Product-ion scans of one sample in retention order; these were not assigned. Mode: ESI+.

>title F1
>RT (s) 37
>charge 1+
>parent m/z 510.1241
(110.071,43)
(129.102,92)
(178.072,483)
(206.067,310)
(224.078,73)
(280.104,775)
(281.108,63)
(298.115,999)
(299.119,100)

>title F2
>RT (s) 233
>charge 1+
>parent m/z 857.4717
(228.134,574)
(230.077,608)
(299.208,410)
(315.166,458)
(327.203,533)
(343.162,999)
(397.209,539)
(456.246,322)
(510.294,335)
(552.278,624)
(570.288,431)
(641.363,343)
(651.347,555)
(669.356,444)

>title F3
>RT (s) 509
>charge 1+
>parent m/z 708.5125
(439.205,55)
(495.267,794)
(496.270,115)
(551.329,999)
(552.332,232)
(607.392,597)
(608.395,150)
(663.455,149)
(664.456,52)

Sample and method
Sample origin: Variovorax sp. PDC80
MS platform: Q Exactive
Preparation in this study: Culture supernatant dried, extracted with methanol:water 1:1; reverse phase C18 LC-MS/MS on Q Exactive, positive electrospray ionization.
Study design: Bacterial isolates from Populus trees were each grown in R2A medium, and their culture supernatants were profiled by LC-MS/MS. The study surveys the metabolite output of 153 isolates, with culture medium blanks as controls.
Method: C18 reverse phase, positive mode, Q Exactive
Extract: methanol-water (1:1)
Strain: Variovorax sp. PDC80
Medium: R2A
Material: culture supernatant
Title: Populus trees 153 microbial isolates
